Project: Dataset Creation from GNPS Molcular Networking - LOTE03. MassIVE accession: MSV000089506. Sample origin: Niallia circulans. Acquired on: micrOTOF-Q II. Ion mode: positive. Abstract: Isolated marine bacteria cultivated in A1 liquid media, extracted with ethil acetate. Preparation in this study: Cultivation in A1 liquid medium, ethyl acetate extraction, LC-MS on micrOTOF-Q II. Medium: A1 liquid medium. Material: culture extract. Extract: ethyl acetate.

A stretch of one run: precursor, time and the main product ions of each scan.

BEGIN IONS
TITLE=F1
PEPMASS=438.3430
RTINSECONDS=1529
95.0787 30
98.0019 23
109.1083 32
111.0321 22
114.9519 21
117.0635 20
123.0805 32
227.2065 29
228.1901 23
271.2237 44
283.1700 60
296.1476 24
403.2249 26
419.2500 24
421.3118 100
422.3089 51
423.3076 22
436.3066 55
END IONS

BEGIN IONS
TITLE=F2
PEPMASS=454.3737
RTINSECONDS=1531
133.0862 12
283.1726 45
284.1759 9
287.2532 10
299.2640 3
317.2008 3
319.2221 5
320.2230 3
341.2053 3
349.2913 7
393.3155 6
437.3446 100
438.3467 25
439.3483 4
END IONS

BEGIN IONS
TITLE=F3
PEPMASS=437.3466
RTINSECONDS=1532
95.0792 37
98.0110 36
114.0995 33
119.0686 33
142.1148 29
185.0086 32
205.1074 28
277.2135 89
291.1985 28
315.2137 27
315.3038 27
351.1843 34
367.3043 32
393.2946 37
407.2132 39
420.2402 52
435.2754 100
435.4154 31
END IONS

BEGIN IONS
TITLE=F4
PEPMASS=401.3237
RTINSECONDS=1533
93.0647 6
105.0736 7
106.0614 6
113.0959 7
277.2187 50
278.2333 5
285.2471 12
295.2244 79
296.2396 10
297.2185 5
311.2842 4
323.2575 9
324.2532 7
347.3143 4
365.2991 43
366.3117 8
383.3413 6
399.2719 100
END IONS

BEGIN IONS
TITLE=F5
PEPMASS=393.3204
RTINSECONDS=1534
105.0661 100
117.0433 20
124.0427 17
187.1265 23
275.1853 23
285.2640 17
295.2498 18
311.0474 20
314.2216 17
328.0763 19
349.2818 20
353.1711 17
354.1524 22
356.2715 50
371.0690 18
375.3227 17
377.2873 51
391.2775 46
END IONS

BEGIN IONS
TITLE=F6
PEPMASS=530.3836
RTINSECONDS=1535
105.0672 45
106.0688 5
272.1524 5
273.1449 11
290.1673 4
337.2494 8
383.3263 5
384.3103 22
385.3109 6
459.3246 100
460.3265 28
461.3335 5
477.3341 45
478.3338 17
500.4039 7
510.3855 17
511.3844 14
528.4018 8
END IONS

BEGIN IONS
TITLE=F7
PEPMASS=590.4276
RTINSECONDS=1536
105.0665 6
291.2312 38
292.2284 7
311.2221 5
317.2478 8
335.2560 20
336.2558 4
359.1913 7
379.2972 5
403.2264 4
447.2564 37
448.2562 8
529.3514 7
573.3943 100
574.4011 51
575.3902 7
588.4318 5
590.4207 73
END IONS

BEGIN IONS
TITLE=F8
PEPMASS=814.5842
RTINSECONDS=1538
335.2391 4
337.2467 8
353.2440 6
354.2537 8
355.2618 100
356.2656 65
357.2789 7
371.2575 7
401.3210 9
419.2340 6
423.3097 9
424.3168 5
761.5374 15
762.5497 16
763.5262 6
779.5369 6
780.5148 8
814.5798 49
END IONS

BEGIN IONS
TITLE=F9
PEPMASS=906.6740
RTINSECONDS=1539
264.9960 23
299.2550 79
319.2490 27
349.2576 28
379.0897 27
423.3069 100
425.3337 27
459.3188 66
477.3377 34
495.3626 29
507.3418 28
509.2574 61
515.2217 58
523.2542 24
524.3766 25
528.3923 28
759.4493 24
891.6111 29
END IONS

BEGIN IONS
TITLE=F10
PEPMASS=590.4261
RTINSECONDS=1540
105.0676 4
121.0666 3
291.2290 40
292.2304 8
317.2397 7
335.2551 20
336.2529 4
341.1940 3
359.1996 6
379.2760 3
447.2552 35
448.2545 8
485.3512 3
529.3636 4
573.3978 100
574.3969 41
575.4051 5
590.4241 59
END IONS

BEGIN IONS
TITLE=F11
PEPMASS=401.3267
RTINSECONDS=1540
93.0618 8
95.0795 6
105.0679 23
106.0705 9
107.0822 6
109.0950 6
113.0942 11
277.2203 70
278.2224 16
279.2214 8
285.2373 7
293.2121 12
295.2203 100
296.2246 12
323.2599 11
356.2763 6
365.2983 30
366.3013 14
END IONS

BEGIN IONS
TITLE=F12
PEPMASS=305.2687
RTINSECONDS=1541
95.0801 92
105.0620 100
106.0712 51
111.0868 59
117.0692 69
119.0862 86
121.0832 71
123.0159 75
125.1434 75
145.0920 61
275.1300 65
275.9572 14
276.8280 47
280.0773 33
302.7606 27
303.1807 92
END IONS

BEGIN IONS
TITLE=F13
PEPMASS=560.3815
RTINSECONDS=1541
91.0484 9
103.0361 55
105.0631 18
273.2252 7
285.1644 40
291.2239 40
315.1765 11
335.2611 23
353.1972 7
417.2068 100
418.2172 23
423.2988 45
424.3220 12
485.3411 8
543.3438 36
544.3578 13
558.4049 10
560.3859 76
END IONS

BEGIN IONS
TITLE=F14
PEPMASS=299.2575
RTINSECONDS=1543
95.0810 22
96.0888 13
99.0820 11
103.0831 11
105.0622 12
108.0844 12
110.0552 42
111.1053 13
126.0348 11
152.1859 6
257.1471 14
259.1507 6
261.2343 12
283.1696 9
284.0965 9
295.0750 9
297.2358 11
299.2544 100
END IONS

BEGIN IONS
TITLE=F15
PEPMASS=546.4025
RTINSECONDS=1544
91.0490 5
133.0840 6
273.2240 4
291.2302 41
292.2311 6
315.1802 12
317.2390 5
335.2541 26
336.2583 4
359.2088 5
403.2285 65
404.2352 18
485.3440 4
529.3689 100
530.3737 31
531.3604 8
544.3368 5
546.4006 33
END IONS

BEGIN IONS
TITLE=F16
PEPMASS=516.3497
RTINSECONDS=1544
101.0574 7
103.0373 44
105.0722 20
291.2256 46
292.2411 8
299.2563 76
300.2594 13
303.2314 11
309.1801 18
310.1708 12
313.2130 8
327.1726 9
367.3308 21
373.1852 100
374.1997 15
499.3210 18
514.2956 11
516.3544 32
END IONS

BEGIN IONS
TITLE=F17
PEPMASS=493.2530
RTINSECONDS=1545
97.0554 9
107.0780 6
178.0304 6
269.1753 9
299.2556 100
300.2568 24
301.1351 33
301.2548 6
301.3695 8
302.2518 6
319.2247 6
337.2616 6
339.2614 8
414.2821 8
455.1700 7
461.3146 10
475.2045 9
491.3342 48
END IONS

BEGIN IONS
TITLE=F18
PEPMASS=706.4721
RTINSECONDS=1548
105.0602 41
106.0679 16
295.2168 16
299.2556 13
383.1346 15
412.2961 14
413.2668 13
423.3106 30
439.2092 43
441.1964 23
495.2570 26
537.4933 20
563.4857 14
607.4031 21
663.4387 100
664.4484 53
689.4876 13
704.5376 20
END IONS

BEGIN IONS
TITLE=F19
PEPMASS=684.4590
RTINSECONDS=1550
95.0780 22
109.0934 22
133.0802 24
267.2559 26
389.2502 25
441.2240 47
445.3457 23
470.2815 23
471.2686 23
479.3413 25
496.2481 34
573.3224 23
608.3907 37
609.3957 25
664.4594 100
665.4488 66
666.4659 27
682.3806 29
END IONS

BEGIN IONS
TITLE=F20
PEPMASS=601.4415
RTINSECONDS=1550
105.0644 93
117.0858 40
122.0934 36
272.1772 43
291.2255 31
355.2574 40
395.2562 39
407.2953 35
431.3073 37
438.3532 38
440.2863 49
564.4279 43
565.4255 47
582.4413 56
583.4315 100
584.4393 38
586.3774 31
599.3812 59
END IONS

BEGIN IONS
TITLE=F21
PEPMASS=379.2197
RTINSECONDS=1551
94.0553 25
105.0366 52
107.0352 17
127.0785 16
287.1211 17
297.1842 18
307.2543 19
309.2166 25
317.1783 24
327.2477 18
337.3599 27
342.2040 29
347.2262 37
361.3136 22
363.3051 100
363.4129 22
364.3044 31
377.2365 44
END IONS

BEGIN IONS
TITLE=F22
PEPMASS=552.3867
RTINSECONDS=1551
105.0691 36
299.2441 100
300.2485 29
303.0813 18
343.1148 24
359.2746 20
369.2607 64
370.2918 35
371.2301 26
399.3524 35
406.2201 25
467.3506 21
487.3532 20
490.3948 19
499.3426 17
549.4150 39
550.3949 86
550.7991 19
END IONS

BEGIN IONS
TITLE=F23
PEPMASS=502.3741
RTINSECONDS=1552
91.0484 2
105.0675 6
107.0468 2
121.0604 4
133.0845 6
271.1564 3
273.2144 3
291.2317 42
292.2322 8
293.2280 2
315.1784 10
335.2583 8
359.2034 100
360.2089 19
361.2070 3
485.3462 51
486.3478 18
487.3637 3
END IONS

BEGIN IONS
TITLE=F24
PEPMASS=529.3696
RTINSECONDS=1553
105.0616 39
272.1548 37
273.1417 100
291.1542 94
307.2391 35
373.2690 41
384.3279 42
397.2730 41
404.2483 31
443.3047 42
456.3194 32
459.3213 56
485.3406 48
493.3325 54
494.3959 39
511.3718 45
512.3754 33
527.3279 56
END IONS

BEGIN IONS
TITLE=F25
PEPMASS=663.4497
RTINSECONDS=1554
267.2651 36
299.2586 75
327.0671 90
355.2824 30
365.2176 45
383.1480 69
384.1355 33
397.2579 38
407.2640 29
439.2185 27
529.3233 27
551.3264 66
607.3870 100
608.3702 81
611.4339 32
627.4006 30
648.4010 38
661.4351 28
END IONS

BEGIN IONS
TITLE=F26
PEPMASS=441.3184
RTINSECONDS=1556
109.1021 38
277.2010 32
285.1697 42
291.2279 44
295.2210 33
301.3037 30
326.0000 31
331.1303 38
336.3416 32
344.2857 30
359.1159 32
361.2989 55
389.2881 38
405.3017 42
407.3191 46
417.0805 30
421.2545 30
439.2980 100
END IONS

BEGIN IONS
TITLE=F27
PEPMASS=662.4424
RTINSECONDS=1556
105.0672 64
299.2642 20
309.1895 20
327.0702 23
345.2240 17
365.2347 18
383.1361 71
439.2136 52
495.2802 23
529.3307 31
551.3214 29
575.3992 19
607.3980 100
608.3782 19
644.3895 24
645.3770 18
659.4783 22
660.4484 25
END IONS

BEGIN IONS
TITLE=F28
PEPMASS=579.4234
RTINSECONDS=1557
109.0957 4
301.1732 6
309.2818 4
311.1237 5
311.2671 4
321.2455 4
339.2594 4
340.2794 4
349.2714 3
357.2797 100
358.2880 19
407.2982 6
511.3721 9
529.3978 5
545.3870 5
576.3748 7
577.3717 8
579.4196 8
END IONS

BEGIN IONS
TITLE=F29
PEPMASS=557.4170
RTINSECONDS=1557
105.0691 100
285.2413 68
295.2327 43
309.1903 33
349.2492 63
353.1976 39
371.2216 46
417.2104 44
423.3013 100
468.4149 41
482.4063 42
499.3263 37
514.3206 31
521.3486 37
539.3882 43
540.4119 88
554.5573 43
555.3638 67
END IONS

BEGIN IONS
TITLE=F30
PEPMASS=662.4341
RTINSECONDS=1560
105.0664 100
106.0658 12
299.2519 19
327.0831 29
327.1914 17
355.2559 13
361.2471 40
363.2376 21
378.2569 11
383.1464 40
439.2090 30
523.4645 12
551.3342 15
607.3912 38
608.3871 21
642.4449 12
643.4101 14
660.4071 22
END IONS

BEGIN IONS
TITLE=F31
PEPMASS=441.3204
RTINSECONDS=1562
105.0647 15
110.0511 13
111.0647 14
278.1775 16
293.1955 13
296.2977 25
299.2478 17
315.1823 25
354.2891 23
380.3855 19
398.1730 18
398.3312 13
403.2767 14
406.3267 21
407.3025 18
424.3071 100
425.3184 37
439.2744 48
END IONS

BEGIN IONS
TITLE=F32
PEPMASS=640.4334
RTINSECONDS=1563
95.0784 19
105.0666 100
299.2471 14
314.2049 14
319.2236 34
321.2320 28
346.2753 63
371.2395 22
423.3104 15
426.3289 12
434.2312 11
608.3711 16
624.3879 12
626.4542 18
635.4048 11
637.4985 18
638.4635 24
640.4296 24
END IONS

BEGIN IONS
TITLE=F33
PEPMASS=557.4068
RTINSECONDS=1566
99.0356 53
105.0652 91
117.0919 54
265.1438 59
291.2187 100
301.1292 46
327.1739 41
333.2536 42
349.2623 72
350.2750 53
371.2186 44
417.2076 51
423.3284 46
423.4288 41
442.3203 42
523.4210 49
539.4036 66
555.3561 88
END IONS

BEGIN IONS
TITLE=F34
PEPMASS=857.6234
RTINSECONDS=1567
321.2496 15
339.2664 19
340.2686 22
355.2634 56
356.2650 56
357.2669 21
414.2985 80
415.3018 64
416.3076 12
432.3031 19
787.5714 11
805.5847 33
806.5717 13
823.5900 72
824.5828 25
841.6001 100
842.5997 63
843.6121 14
END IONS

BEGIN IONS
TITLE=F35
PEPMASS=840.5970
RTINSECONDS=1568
321.2523 23
339.2704 30
340.2706 19
355.2671 74
356.2630 83
414.2985 96
415.3073 63
432.3096 32
433.3107 37
786.5792 25
787.5513 36
804.5486 22
805.5734 68
806.5843 24
822.5840 32
823.5851 100
824.5953 33
840.6066 31
END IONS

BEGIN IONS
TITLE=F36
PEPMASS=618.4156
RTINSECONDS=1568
105.0648 100
106.0747 13
133.0912 17
309.1844 20
317.2078 13
319.2213 28
321.2406 74
331.2038 10
361.2464 67
363.2385 28
364.2623 13
441.3090 10
565.3521 11
599.3700 13
600.4230 9
602.4388 9
615.4686 12
616.4261 23
END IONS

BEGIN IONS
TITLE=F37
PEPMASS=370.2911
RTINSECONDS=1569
91.0470 2
103.0503 13
105.0662 100
106.0698 12
121.0589 7
122.0880 4
351.2732 2
368.4221 4
END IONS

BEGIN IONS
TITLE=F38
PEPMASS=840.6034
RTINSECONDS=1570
322.2609 20
339.2650 46
340.2643 25
355.2649 96
355.3958 20
356.2682 100
414.2991 93
415.2991 75
416.3023 32
432.3040 52
786.5319 26
787.5601 26
804.6018 59
805.5800 63
806.5730 23
822.5863 29
823.5983 81
824.5853 38
END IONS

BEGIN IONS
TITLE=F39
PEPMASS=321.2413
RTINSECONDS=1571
95.0781 37
98.9829 16
105.0660 34
107.0934 20
150.1384 12
269.2064 17
274.2226 24
285.0760 19
285.2417 100
286.2422 52
287.2635 24
289.2151 15
301.2935 11
302.2629 18
303.2138 17
304.2014 19
305.2598 10
306.2405 22
END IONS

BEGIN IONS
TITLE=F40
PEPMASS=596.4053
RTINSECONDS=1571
95.0821 72
105.0578 48
109.0930 73
267.2670 58
271.0775 44
297.2418 57
299.2515 100
309.1786 75
321.2463 58
322.2378 46
352.2328 47
355.2653 74
373.2479 67
375.2611 50
393.2969 75
441.2680 57
461.2376 45
596.3978 96
END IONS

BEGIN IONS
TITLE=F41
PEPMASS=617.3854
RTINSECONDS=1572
105.0657 100
268.1829 9
319.2227 16
321.2418 39
327.1773 12
361.2544 12
363.2437 17
371.2718 11
373.2073 19
416.2509 13
423.3388 9
427.3440 12
459.3011 8
525.4257 12
580.3238 9
599.3887 8
614.4524 17
615.4334 31
END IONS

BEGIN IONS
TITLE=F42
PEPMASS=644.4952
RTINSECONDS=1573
105.0684 11
283.1859 8
327.2196 12
341.2206 10
345.2409 9
415.2800 9
439.2760 11
447.3236 11
453.3061 9
459.2767 87
460.2767 18
573.4139 8
607.3741 9
626.3481 9
627.4607 20
641.3918 10
642.5020 34
644.4969 100
END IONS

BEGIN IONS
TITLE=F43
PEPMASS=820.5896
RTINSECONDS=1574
283.0556 5
295.2235 5
328.2281 5
377.2763 5
398.2788 5
406.1303 7
421.2615 6
422.3073 5
423.3015 100
424.3126 14
425.2661 5
445.2344 5
636.4194 6
658.2401 6
762.6401 6
786.5644 6
804.5819 6
820.5967 27
END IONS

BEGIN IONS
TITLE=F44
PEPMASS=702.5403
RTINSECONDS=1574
101.0515 22
136.0629 21
295.2165 33
337.2659 39
355.2567 38
373.2642 21
375.2717 18
431.2999 18
459.2761 20
507.3758 20
649.4520 18
666.3821 19
668.5041 18
685.4929 100
686.5080 38
699.5139 21
700.4160 47
700.6425 26
END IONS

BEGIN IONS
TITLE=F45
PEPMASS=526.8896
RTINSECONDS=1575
105.0635 44
307.2559 30
319.2203 25
321.2462 19
327.1948 35
335.2515 24
339.2784 29
343.2423 31
361.2553 100
362.2740 32
363.2488 33
371.3039 18
373.2656 23
413.2555 18
444.2987 18
508.3949 25
509.4014 30
525.3279 28
END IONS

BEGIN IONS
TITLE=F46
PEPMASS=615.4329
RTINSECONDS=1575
105.0692 100
107.0693 15
265.1781 13
315.1630 19
316.1674 17
320.2204 18
321.2256 14
329.1804 14
361.2625 25
373.2176 11
415.2409 46
416.2405 13
430.2411 15
459.2395 15
597.4642 56
599.4044 16
613.4041 16
613.5544 13
END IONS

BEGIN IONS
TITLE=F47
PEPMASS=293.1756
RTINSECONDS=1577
93.0305 2
103.0789 3
105.0589 4
108.0879 5
111.0363 4
115.0784 3
115.9559 5
121.0255 100
122.0283 6
134.0549 3
135.1104 5
149.0209 79
150.0226 20
151.0370 3
156.9812 3
273.2249 3
291.1218 3
291.2489 8
END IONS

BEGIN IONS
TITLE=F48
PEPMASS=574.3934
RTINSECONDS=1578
105.0682 100
268.2703 36
296.7372 25
300.1530 27
315.1487 28
321.2251 29
369.3211 27
372.2298 32
384.3020 27
397.2546 52
503.2990 35
547.3325 55
548.3293 28
554.4153 33
555.4636 27
556.4184 28
559.3499 31
572.3468 61
END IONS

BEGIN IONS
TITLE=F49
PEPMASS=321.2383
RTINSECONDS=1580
95.0821 4
105.0598 4
107.0824 7
108.0423 3
109.0856 4
111.1158 4
113.0891 4
121.0918 2
276.1507 3
285.2049 5
288.2198 3
290.1460 3
305.1476 3
305.2542 14
306.2676 3
319.1691 3
319.2406 3
321.2387 100
END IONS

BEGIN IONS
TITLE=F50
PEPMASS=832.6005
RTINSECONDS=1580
101.0576 100
102.0622 21
271.2005 19
345.0826 16
367.2353 19
379.0596 16
434.3009 16
435.3339 16
467.3065 20
535.2974 17
537.3419 24
563.5287 16
579.1462 16
585.4138 18
816.5873 17
817.5554 26
818.5732 32
832.6028 67
END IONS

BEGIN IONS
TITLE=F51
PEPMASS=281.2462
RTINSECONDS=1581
93.0618 63
97.0606 68
109.1021 100
119.0838 63
121.0693 63
127.1153 72
205.1201 60
268.9250 27
END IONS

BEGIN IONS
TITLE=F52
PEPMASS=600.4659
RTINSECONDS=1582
105.0692 17
133.0777 9
149.0249 10
293.1757 25
299.2592 10
301.1331 11
321.2369 30
322.2372 12
373.2132 9
413.2689 14
415.2566 100
416.2563 35
417.2642 13
504.3116 8
583.4514 11
584.4069 13
598.5151 46
600.4672 49
END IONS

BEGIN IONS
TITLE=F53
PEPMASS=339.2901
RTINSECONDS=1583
99.0329 11
103.0476 16
105.0646 100
111.0698 10
113.9268 4
122.0897 8
147.0835 5
149.0276 10
281.2494 8
286.2481 4
291.0576 3
295.1962 7
305.3448 6
321.2712 52
322.1467 11
322.8393 4
323.2583 14
337.2365 13
END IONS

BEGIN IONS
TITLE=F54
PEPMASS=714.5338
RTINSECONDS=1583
109.0938 8
321.2348 18
325.2798 9
331.2585 9
411.4182 7
415.2438 9
416.2998 10
417.2953 7
419.2100 23
423.3075 29
425.2126 12
447.3131 7
523.4517 15
575.4594 9
697.4998 19
711.4095 8
712.4875 14
714.5325 100
END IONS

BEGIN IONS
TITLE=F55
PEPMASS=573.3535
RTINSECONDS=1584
99.0401 11
105.0676 72
109.0984 12
119.0804 10
299.2643 10
300.2526 8
307.2672 15
325.2645 14
361.2484 100
362.2609 27
363.2477 15
371.2098 13
522.3531 8
553.4216 24
554.4319 20
555.3679 18
571.3499 12
571.4548 13
END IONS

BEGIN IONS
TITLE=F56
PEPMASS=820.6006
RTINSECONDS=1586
114.0473 9
177.1127 9
251.1667 9
301.2537 15
373.1355 9
397.3228 9
421.2354 12
423.3170 79
424.3204 22
479.0086 9
493.2436 16
606.5722 13
626.3921 9
737.3868 8
803.5607 14
804.5457 10
805.5167 11
820.5980 100
END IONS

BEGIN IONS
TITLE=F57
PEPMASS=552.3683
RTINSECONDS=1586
95.0824 13
103.0411 16
105.0676 100
106.0630 15
121.0930 15
299.2569 20
343.1398 24
348.2361 12
353.2526 34
361.2648 21
371.2426 49
391.1077 17
417.2482 22
497.3073 14
503.3017 13
515.3638 17
537.3026 15
550.3897 34
END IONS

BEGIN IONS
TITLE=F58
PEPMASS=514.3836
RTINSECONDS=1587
106.0555 27
133.0696 42
299.2531 100
321.2284 49
327.2009 29
349.2423 31
351.1797 31
380.2399 26
381.2953 42
398.2469 26
399.2629 43
452.2528 28
459.3239 38
475.3016 26
496.3959 27
498.3732 32
512.2391 54
512.3838 29
END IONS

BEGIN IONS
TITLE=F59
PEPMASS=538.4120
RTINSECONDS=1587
105.0750 5
107.0810 5
109.0905 3
273.1793 3
319.2430 3
337.2504 3
338.2599 5
355.2614 100
356.2635 27
357.2696 10
373.2804 16
374.2750 11
423.3671 2
485.3650 5
486.3640 3
535.3939 3
536.3215 5
536.5001 3
END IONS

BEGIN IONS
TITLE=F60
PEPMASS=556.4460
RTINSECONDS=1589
105.0664 8
109.1039 5
113.0389 5
283.2466 5
288.1159 5
299.2544 7
327.1983 7
353.2286 13
359.1770 7
369.2927 5
371.2291 100
372.2220 30
391.2924 11
423.3085 6
539.4153 16
540.4110 6
554.3870 14
556.4391 22
END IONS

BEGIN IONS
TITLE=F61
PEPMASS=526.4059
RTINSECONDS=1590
103.0379 13
105.0693 16
293.1799 11
298.2468 9
325.2870 11
327.1979 29
328.1944 11
341.1855 33
361.2437 100
362.2433 15
415.2730 9
437.3686 11
456.3430 9
509.3940 66
510.4047 23
523.3704 9
524.3538 14
526.4009 38
END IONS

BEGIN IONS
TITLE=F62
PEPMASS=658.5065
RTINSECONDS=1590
299.2748 5
301.1714 8
309.2003 5
315.2858 9
331.2318 5
353.2173 6
356.2149 5
359.1152 6
397.2322 5
433.3500 5
459.2773 19
553.4154 8
641.4748 39
642.4854 24
643.3851 6
643.4996 11
656.4045 7
658.5056 100
END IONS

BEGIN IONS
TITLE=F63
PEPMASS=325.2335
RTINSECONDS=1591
95.0877 4
103.0523 8
105.0670 100
107.0779 3
110.0967 3
117.0510 4
123.0476 3
258.1562 3
274.2721 3
280.1771 3
288.2498 5
291.2228 5
292.2111 3
293.1847 3
306.2628 4
309.2696 6
323.1829 4
325.2354 32
END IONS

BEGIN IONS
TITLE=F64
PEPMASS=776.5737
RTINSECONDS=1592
309.2028 4
338.2310 4
361.2309 5
414.3002 6
423.2825 8
424.3228 5
430.2986 4
567.2639 4
589.5278 5
590.4856 4
591.3625 5
605.5460 4
664.7174 4
715.5327 4
759.5549 24
760.5367 21
761.5222 8
776.5710 100
END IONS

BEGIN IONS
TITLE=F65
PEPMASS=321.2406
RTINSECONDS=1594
93.0680 1
98.9817 1
105.0672 3
107.0437 1
109.1113 1
117.0594 1
128.1553 1
229.2094 1
263.2082 2
269.2248 1
285.2464 16
286.2548 1
287.2385 4
291.1998 3
302.2696 1
305.2647 1
319.1146 1
321.2390 100
END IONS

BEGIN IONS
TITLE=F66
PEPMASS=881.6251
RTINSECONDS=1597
319.2000 11
322.2503 12
339.2654 38
340.2816 8
341.2855 12
364.0898 11
414.3076 56
415.2986 100
416.3069 30
423.3378 14
425.2528 9
444.1915 10
539.5138 10
828.5732 9
847.6014 15
864.6291 27
865.6260 39
866.6035 12
END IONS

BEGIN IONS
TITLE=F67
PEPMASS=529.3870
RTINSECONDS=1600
105.0647 11
154.0905 10
273.1441 60
274.1353 8
291.1492 18
321.2381 8
327.1932 10
383.3321 19
384.3114 32
385.3096 12
493.3668 11
501.3778 36
502.3849 14
510.4103 10
511.3720 100
512.3729 29
513.3705 15
529.3925 14
END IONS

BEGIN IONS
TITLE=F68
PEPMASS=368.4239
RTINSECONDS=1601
103.0482 1
105.0667 12
106.0778 1
122.0934 1
327.1556 1
366.2622 1
366.3830 1
368.4234 100
END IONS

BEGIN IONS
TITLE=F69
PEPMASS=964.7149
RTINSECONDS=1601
111.0773 14
117.0833 21
157.1181 16
350.3166 13
383.2061 14
395.3298 12
407.2927 34
423.2981 24
441.1909 15
475.2860 21
489.2314 14
524.3657 17
567.3204 16
570.3973 32
947.6838 15
948.6996 15
949.4925 18
964.7147 100
END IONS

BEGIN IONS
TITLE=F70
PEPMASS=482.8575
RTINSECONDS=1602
105.0631 54
150.0730 16
283.1720 62
284.1893 17
311.2476 30
321.2482 29
325.1943 24
326.1852 20
361.2462 33
391.2979 16
421.3471 22
427.3404 30
431.3230 48
449.2919 16
465.3731 100
466.3857 49
467.2986 26
481.2988 20
END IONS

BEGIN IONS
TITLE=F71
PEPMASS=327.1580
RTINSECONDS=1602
95.0464 4
103.0520 10
105.0668 100
106.0697 13
107.0945 4
109.1026 4
111.1136 6
125.1257 4
263.2820 6
281.2776 5
284.2884 10
285.2937 6
291.2570 13
309.2662 7
325.1530 4
325.2292 7
325.3295 7
327.1558 33
END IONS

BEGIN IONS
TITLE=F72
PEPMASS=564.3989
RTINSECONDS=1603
105.0726 4
299.2485 2
309.2733 2
319.2074 2
357.2829 2
414.3008 17
415.3009 6
416.3078 2
429.2689 2
431.2863 2
441.1975 2
530.3658 4
548.2596 3
548.4008 2
561.3168 4
562.3255 3
562.6052 2
564.3940 100
END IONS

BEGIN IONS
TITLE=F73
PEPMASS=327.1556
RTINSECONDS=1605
103.0504 5
105.0669 100
106.0742 4
109.1265 5
113.0892 4
122.0933 5
273.2718 5
276.2201 4
281.2711 6
282.2709 11
283.1953 4
284.2851 24
285.2977 4
291.2912 6
293.2270 6
307.2398 5
309.2773 4
311.2497 7
END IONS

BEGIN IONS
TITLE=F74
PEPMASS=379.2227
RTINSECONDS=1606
91.0402 8
98.9875 11
106.0592 9
107.0633 7
112.0609 8
117.0670 7
141.0508 7
301.2196 7
303.2224 7
304.2613 100
305.2495 23
322.2725 25
343.1989 7
360.2020 12
363.3266 6
364.2868 11
376.2065 8
377.2714 49
END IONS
